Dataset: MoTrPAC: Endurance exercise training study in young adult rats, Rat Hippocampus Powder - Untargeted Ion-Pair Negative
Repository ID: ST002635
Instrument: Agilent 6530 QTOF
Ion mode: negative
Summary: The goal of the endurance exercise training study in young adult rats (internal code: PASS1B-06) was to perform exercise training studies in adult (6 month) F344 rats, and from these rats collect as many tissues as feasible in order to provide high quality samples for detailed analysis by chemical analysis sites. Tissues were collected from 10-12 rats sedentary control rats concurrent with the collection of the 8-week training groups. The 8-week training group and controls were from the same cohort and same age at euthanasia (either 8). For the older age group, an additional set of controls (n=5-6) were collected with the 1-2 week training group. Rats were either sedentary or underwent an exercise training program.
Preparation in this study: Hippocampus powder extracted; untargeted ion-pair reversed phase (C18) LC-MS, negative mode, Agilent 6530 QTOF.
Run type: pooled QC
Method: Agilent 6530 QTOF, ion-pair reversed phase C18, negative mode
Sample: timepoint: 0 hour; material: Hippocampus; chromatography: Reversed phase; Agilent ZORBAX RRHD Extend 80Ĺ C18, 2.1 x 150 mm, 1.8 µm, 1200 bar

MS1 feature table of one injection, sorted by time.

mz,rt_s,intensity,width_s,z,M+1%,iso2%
676.232,145,2.0e3,10,-,-,-
558.164,145,1.8e3,7,-,-,-
631.220,145,1.8e3,9,-,-,-
465.145,145,1.6e3,10,-,-,-
543.129,145,1.6e3,12,-,-,-
625.133,145,1.6e3,11,-,-,-
765.279,145,1.6e3,7,-,-,-
310.151,145,1.5e3,19,-,-,-
215.066,145,1.4e3,8,-,-,-
629.150,145,1.3e3,17,-,-,-
532.199,145,1.3e3,5,-,-,-
487.090,145,1.3e3,8,-,-,-
517.041,145,1.3e3,7,-,-,-
621.128,145,1.3e3,10,-,-,-
712.201,145,1.3e3,5,-,-,-
696.206,145,1.2e3,7,-,-,-
614.199,145,1.2e3,7,-,-,-
576.160,145,1.2e3,8,-,-,-
306.050,145,1.1e3,10,-,-,-
781.123,145,1.0e3,11,-,-,-
771.295,145,9.8e2,7,-,-,-
649.191,145,8.6e2,4,-,-,-
812.176,145,8.5e2,9,-,-,-
452.084,146,2.5e3,23,-,-,-
370.080,146,2.1e3,26,-,-,-
572.098,146,1.2e3,14,-,-,-
717.096,146,1.0e3,13,-,-,-
533.001,146,9.9e2,8,-,-,-
554.129,147,1.8e3,9,-,-,-
623.133,147,1.7e3,13,-,-,-
517.140,147,1.1e3,8,-,-,-
499.072,147,1.1e3,9,-,-,-
643.174,147,9.7e2,10,-,-,-
653.075,147,8.7e2,8,-,-,-
534.084,148,2.7e3,14,-,-,-
552.060,148,2.0e3,28,-,-,-
472.125,148,1.6e3,9,-,-,-
512.079,148,1.4e3,12,-,-,-
528.069,148,1.2e3,27,-,-,-
634.062,148,1.0e3,9,-,-,-
416.020,148,9.0e2,10,-,-,-
562.998,148,8.4e2,6,-,-,-
630.038,148,8.4e2,5,-,-,-
449.982,148,8.2e2,5,-,-,-
359.004,149,2.6e3,7,-,-,-
117.929,149,1.9e3,19,-,-,-
401.052,149,1.9e3,12,-,-,-
478.142,149,1.7e3,10,-,-,-
99.926,149,1.6e3,20,-,-,-
423.033,149,1.5e3,10,-,-,-
616.089,149,1.3e3,20,-,-,-
390.057,149,1.1e3,15,-,-,-
548.040,149,9.5e2,19,-,-,-
360.999,150,2.0e3,12,-,-,-
505.033,150,1.6e3,6,-,-,-
710.046,150,1.2e3,10,-,-,-
59.015,150,1.0e3,13,-,-,-
621.000,150,9.3e2,11,-,-,-
628.043,151,1.8e3,29,-,-,-
407.068,151,1.4e3,7,-,-,-
1079.957,151,1.2e3,7,-,-,-
115.920,151,1.2e3,8,-,-,-
588.024,151,9.9e2,8,-,-,-
531.980,151,9.4e2,18,-,-,-
441.007,152,1.7e3,8,-,-,-
592.935,152,1.2e3,12,-,-,-
674.941,152,1.1e3,10,-,-,-
392.964,153,1.4e3,7,-,-,-
576.940,153,1.3e3,17,-,-,-
523.006,153,1.2e3,10,-,-,-
472.966,153,1.1e3,18,-,-,-
714.956,154,1.3e3,9,-,-,-
640.963,154,1.2e3,13,-,-,-
529.922,154,1.2e3,7,-,-,-
511.955,154,1.1e3,7,-,-,-
114.935,154,1.1e3,15,-,-,-
557.971,154,9.6e2,12,-,-,-
446.002,154,9.2e2,17,-,-,-
752.906,154,8.7e2,8,-,-,-
650.926,154,8.3e2,16,-,-,-
630.868,154,8.2e2,6,-,-,-
774.907,154,8.0e2,7,-,-,-
613.974,154,7.9e2,7,-,-,-
456.995,155,1.8e3,14,-,-,-
538.996,155,1.8e3,16,-,-,-
381.009,155,1.7e3,18,-,-,-
234.977,155,1.5e3,15,-,-,-
656.954,155,1.1e3,18,-,-,-
658.942,155,1.0e3,15,-,-,-
550.954,155,9.8e2,15,-,-,-
528.005,155,9.1e2,18,-,-,-
201.957,155,8.7e2,10,-,-,-
217.003,156,2.5e3,14,-,-,-
463.011,156,2.3e3,15,-,-,-
480.984,156,2.1e3,17,-,-,-
474.968,156,2.0e3,15,-,-,-
374.992,156,1.8e3,14,-,-,-
511.950,156,1.5e3,6,-,-,-
558.969,156,1.3e3,17,-,-,-
620.993,156,1.3e3,12,-,-,-
632.952,156,1.2e3,7,-,-,-
545.016,156,1.1e3,13,-,-,-
603.991,156,8.6e2,8,-,-,-
630.954,156,8.5e2,9,-,-,-
556.970,157,2.4e3,16,-,-,-
516.954,157,1.5e3,17,-,-,-
703.002,157,1.0e3,11,-,-,-
852.898,157,8.4e2,6,-,-,-
632.885,157,8.2e2,8,-,-,-
498.987,158,1.2e3,8,-,-,-
720.975,158,1.2e3,13,-,-,-
494.941,158,1.1e3,8,-,-,-
217.854,158,1.0e3,35,-,-,-
563.985,158,9.4e2,8,-,-,-
607.898,158,8.6e2,8,-,-,-
572.943,158,8.1e2,9,-,-,-
299.006,159,1.6e3,22,-,-,-
532.921,159,1.2e3,10,-,-,-
580.990,159,1.1e3,12,-,-,-
687.920,159,9.0e2,11,-,-,-
398.982,160,1.4e3,20,-,-,-
600.955,160,9.3e2,15,-,-,-
794.882,160,8.0e2,7,-,-,-
216.854,161,2.8e3,21,-,-,-
598.956,162,1.4e3,17,-,-,-
476.964,162,1.1e3,20,-,-,-
982.001,167,1.9e3,19,1,34,-
118.927,169,1.0e3,16,-,-,-
129.061,180,1.2e3,13,-,-,-
117.929,186,1.1e3,8,-,-,-
59.015,186,9.5e2,21,-,-,-
299.006,189,1.0e3,18,-,-,-
505.000,191,1.3e3,23,-,-,-
529.923,191,9.2e2,10,-,-,-
592.938,191,7.9e2,30,-,-,-
614.924,192,7.9e2,6,-,-,-
456.995,193,1.3e3,18,-,-,-
412.932,193,8.6e2,14,-,-,-
536.921,193,8.1e2,19,-,-,-
511.954,194,8.2e2,9,-,-,-
429.948,196,1.2e3,13,-,-,-
676.933,196,8.8e2,15,-,-,-
201.958,197,1.1e3,13,-,-,-
576.940,197,1.0e3,35,-,-,-
510.934,199,7.9e2,25,-,-,-
511.947,200,8.3e2,11,-,-,-
529.917,202,9.2e2,10,-,-,-
608.903,205,8.3e2,13,-,-,-
422.996,206,1.5e3,7,-,-,-
118.925,207,1.1e3,26,-,-,-
381.010,207,1.1e3,9,-,-,-
217.003,208,1.8e3,30,-,-,-
463.013,208,1.0e3,15,-,-,-
598.956,209,1.4e3,36,-,-,-
698.939,209,8.3e2,23,-,-,-
435.964,209,8.2e2,14,-,-,-
365.918,209,7.9e2,7,-,-,-
201.957,210,9.6e2,19,-,-,-
650.925,212,8.6e2,10,-,-,-
511.948,213,1.2e3,7,-,-,-
529.927,213,1.1e3,9,-,-,-
516.954,214,1.8e3,37,-,-,-
575.946,214,9.5e2,17,-,-,-
610.909,216,8.0e2,11,-,-,-
529.923,217,1.2e3,21,-,-,-
600.959,217,8.6e2,5,-,-,-
124.008,219,2.3e3,5,-,-,-
443.035,219,8.4e2,7,-,-,-
414.127,222,1.8e3,10,-,-,-
353.028,223,1.8e3,7,-,-,-
515.046,223,1.8e3,9,-,-,-
367.001,223,1.6e3,8,-,-,-
718.018,223,1.2e3,7,1,47,58
707.065,223,9.3e2,7,-,-,-
922.997,223,8.3e2,6,-,-,-
215.961,224,2.3e3,5,-,-,-
132.923,224,1.8e3,5,-,-,-
537.028,224,1.1e3,7,-,-,-
725.035,224,1.1e3,8,1,51,-
201.981,224,1.1e3,5,-,-,-
349.018,224,1.1e3,8,-,-,-
723.031,224,1.1e3,8,-,-,-
701.051,224,1.0e3,6,-,-,-
115.920,224,9.5e2,12,-,-,-
100.933,224,9.3e2,4,-,-,-
715.011,224,9.0e2,7,1,66,-
531.008,224,8.2e2,8,-,-,-
706.060,224,7.9e2,6,-,-,-
315.081,225,3.4e3,8,1,18,-
678.062,225,1.1e3,4,-,-,-
728.049,225,9.2e2,5,1,58,-
931.015,225,8.6e2,6,1,56,-
331.045,226,2.7e3,7,-,-,-
337.063,226,1.3e3,8,-,-,-
700.043,226,1.2e3,6,-,-,-
371.000,226,1.1e3,9,-,-,-
906.027,226,8.7e2,6,-,-,-
500.080,226,8.6e2,7,-,-,-
713.077,226,8.4e2,7,-,-,-
912.042,226,8.3e2,7,-,-,-
909.035,227,1.2e3,7,-,-,-
366.998,227,1.2e3,14,-,-,-
346.010,227,1.2e3,8,-,-,-
722.028,227,1.1e3,7,-,-,-
740.003,227,8.6e2,7,-,-,-
522.062,228,1.6e3,8,-,-,-
199.851,229,1.1e3,21,-,-,-
982.020,230,8.4e2,47,-,-,-
436.107,231,1.6e3,8,-,-,-
267.074,231,1.4e3,13,-,-,-
425.064,231,1.0e3,8,-,-,-
440.027,231,8.6e2,9,-,-,-
136.892,231,8.1e2,10,-,-,-
130.945,232,1.8e3,7,-,-,-
217.002,232,1.5e3,10,-,-,-
216.855,232,1.4e3,10,-,-,-
118.925,232,1.0e3,11,-,-,-
134.895,233,2.0e3,10,-,-,-
535.154,233,1.0e3,7,-,-,-
955.968,233,8.8e2,16,-,-,-
118.926,234,1.0e3,30,-,-,-
511.955,234,1.0e3,5,-,-,-
732.928,234,9.2e2,9,-,-,-
576.943,234,8.3e2,9,-,-,-
516.954,235,1.4e3,25,-,-,-
443.034,235,1.3e3,12,-,-,-
114.934,235,9.8e2,8,-,-,-
491.963,235,9.2e2,13,-,-,-
611.925,235,9.0e2,25,-,-,-
347.946,235,8.3e2,12,-,-,-
474.967,236,1.3e3,23,-,-,-
517.961,236,9.5e2,7,-,-,-
614.931,237,1.0e3,5,-,-,-
574.943,238,1.7e3,7,1,29,-
456.995,238,1.1e3,23,-,-,-
598.956,238,8.4e2,23,-,-,-
790.885,238,8.2e2,6,-,-,-
531.923,238,8.0e2,11,-,-,-
647.895,238,7.8e2,15,-,-,-
299.007,239,1.2e3,8,-,-,-
398.982,239,8.7e2,25,-,-,-
650.929,239,8.3e2,5,-,-,-
854.908,240,8.0e2,9,-,-,-
159.940,241,1.9e3,8,-,-,-
511.951,241,1.2e3,19,-,-,-
558.965,241,1.1e3,19,-,-,-
631.954,241,9.8e2,12,-,-,-
608.907,241,9.8e2,19,-,-,-
674.943,241,8.6e2,17,-,-,-
580.985,242,9.4e2,25,-,-,-
498.984,243,9.3e2,21,-,-,-
638.971,243,8.4e2,21,-,-,-
429.949,244,1.1e3,27,-,-,-
708.877,244,9.7e2,15,-,-,-
59.015,244,9.4e2,6,-,-,-
672.874,244,8.1e2,10,-,-,-
392.964,245,9.7e2,28,-,-,-
556.970,246,1.4e3,22,-,-,-
141.017,246,1.4e3,11,-,-,-
729.901,246,9.8e2,14,-,-,-
381.010,246,9.6e2,15,-,-,-
605.908,246,8.5e2,28,-,-,-
217.004,247,2.5e3,27,-,-,-
529.924,247,1.8e3,24,-,-,-
687.909,247,9.1e2,21,-,-,-
587.936,247,8.3e2,11,-,-,-
538.999,247,8.3e2,17,-,-,-
631.956,248,1.3e3,7,-,-,-
658.939,248,1.0e3,11,-,-,-
435.966,248,8.5e2,19,-,-,-
234.975,249,1.3e3,30,-,-,-
374.992,249,1.2e3,26,-,-,-
532.924,249,8.3e2,6,-,-,-
576.938,250,1.2e3,10,-,-,-
574.952,250,1.2e3,13,-,-,-
117.929,250,8.8e2,17,-,-,-
124.008,253,2.7e3,14,-,-,-
199.851,256,9.5e2,11,-,-,-
160.937,256,8.6e2,13,-,-,-
436.052,258,8.9e2,5,-,-,-
231.956,259,2.1e3,6,-,-,-
132.030,259,1.9e3,7,-,-,-
1155.973,264,2.9e3,4,-,-,-
266.946,264,2.1e3,6,-,-,-
982.997,264,2.0e3,8,-,-,-
1035.935,264,1.7e3,3,-,-,-
1157.975,264,1.6e3,7,-,-,-
1053.025,264,1.2e3,6,-,-,-
234.976,264,9.4e2,8,-,-,-
183.016,265,2.5e3,10,-,-,-
167.021,265,2.1e3,8,-,-,-
165.006,266,3.2e3,13,-,-,-
365.918,267,1.2e3,11,-,-,-
631.957,267,1.0e3,36,-,-,-
197.031,269,1.5e3,26,-,-,-
392.965,270,1.1e3,15,-,-,-
573.964,270,9.5e2,6,-,-,-
598.957,270,9.5e2,9,-,-,-
374.993,270,9.1e2,10,-,-,-
463.011,270,8.0e2,9,-,-,-
554.972,271,9.6e2,21,-,-,-
492.942,272,8.6e2,10,-,-,-
674.943,272,8.5e2,7,-,-,-
656.943,272,8.4e2,8,-,-,-
605.914,272,8.3e2,7,-,-,-
435.965,272,8.0e2,15,-,-,-
511.953,273,1.4e3,15,-,-,-
690.903,273,1.0e3,8,-,-,-
529.923,274,1.7e3,15,-,-,-
616.917,274,8.9e2,9,-,-,-
638.972,275,9.9e2,24,-,-,-
456.997,275,7.8e2,22,-,-,-
199.851,276,1.2e3,16,-,-,-
480.984,276,9.4e2,32,-,-,-
474.969,277,1.4e3,12,-,-,-
576.939,277,9.2e2,29,-,-,-
398.979,277,8.3e2,10,-,-,-
724.893,277,8.1e2,10,-,-,-
217.003,278,2.3e3,15,-,-,-
365.918,278,1.1e3,17,-,-,-
404.063,281,1.2e3,9,-,-,-
117.929,281,1.2e3,13,-,-,-
552.978,281,1.1e3,10,-,-,-
509.122,281,1.1e3,5,-,-,-
351.132,281,9.3e2,6,-,-,-
443.088,281,8.7e2,6,-,-,-
498.018,281,8.3e2,7,-,-,-
442.083,282,1.4e3,5,-,-,-
504.038,282,1.3e3,8,-,-,-
455.994,282,1.1e3,17,-,-,-
322.060,282,1.1e3,7,-,-,-
340.032,282,8.2e2,7,-,-,-
599.987,282,8.0e2,7,-,-,-
99.926,283,1.8e3,30,-,-,-
141.017,283,1.8e3,10,-,-,-
580.024,283,1.1e3,11,-,-,-
427.119,283,9.7e2,7,-,-,-
634.972,283,8.4e2,13,-,-,-
201.958,284,1.5e3,27,-,-,-
630.955,284,8.2e2,9,-,-,-
132.924,285,9.8e2,7,-,-,-
531.919,285,8.2e2,13,-,-,-
156.944,287,1.0e3,7,-,-,-
1122.958,288,8.1e2,18,-,-,-
234.976,289,1.5e3,37,-,-,-
491.965,291,8.2e2,62,-,-,-
398.981,296,9.3e2,15,-,-,-
705.887,296,8.9e2,9,-,-,-
474.968,297,1.3e3,29,-,-,-
625.883,297,7.8e2,15,-,-,-
447.921,298,1.1e3,22,-,-,-
605.035,299,1.3e3,15,-,-,-
569.102,299,8.9e2,12,-,-,-
774.167,299,8.8e2,8,-,-,-
531.983,299,8.2e2,21,-,-,-
199.851,300,9.2e2,10,-,-,-
374.992,301,9.6e2,36,-,-,-
480.992,301,8.5e2,13,-,-,-
689.902,301,8.0e2,8,-,-,-
669.933,302,9.1e2,11,-,-,-
705.874,302,8.2e2,13,-,-,-
689.888,302,8.2e2,7,-,-,-
532.924,302,7.8e2,19,-,-,-
591.938,302,7.8e2,10,-,-,-
611.925,303,9.5e2,33,-,-,-
527.924,305,9.5e2,15,-,-,-
516.955,306,1.5e3,27,-,-,-
593.952,306,1.1e3,24,-,-,-
607.905,306,9.6e2,12,-,-,-
410.937,306,9.5e2,30,-,-,-
729.897,308,1.0e3,26,-,-,-
504.999,308,9.5e2,12,-,-,-
606.908,308,9.2e2,8,-,-,-
576.941,309,1.0e3,16,-,-,-
381.009,309,1.0e3,30,-,-,-
690.911,310,8.8e2,9,-,-,-
616.931,310,7.9e2,11,-,-,-
251.974,311,1.2e3,12,-,-,-
463.026,311,9.4e2,5,-,-,-
631.953,311,8.1e2,10,-,-,-
118.925,312,1.9e3,25,-,-,-
525.006,312,1.1e3,7,-,-,-
435.965,312,9.9e2,25,-,-,-
232.975,312,9.8e2,25,-,-,-
447.061,313,9.9e2,6,-,-,-
707.877,313,9.9e2,17,-,-,-
347.945,313,9.3e2,31,-,-,-
615.954,313,9.3e2,23,-,-,-
687.905,313,7.9e2,20,-,-,-
704.912,314,8.9e2,8,-,-,-
199.851,315,9.9e2,26,-,-,-
749.924,315,8.5e2,13,1,76,-
429.949,316,1.5e3,33,-,-,-
299.007,316,9.4e2,22,-,-,-
739.842,316,9.1e2,9,-,-,-
623.885,316,8.9e2,28,-,-,-
573.968,317,1.1e3,23,-,-,-
605.910,318,1.2e3,11,-,-,-
392.964,318,1.1e3,30,-,-,-
398.982,318,9.8e2,19,-,-,-
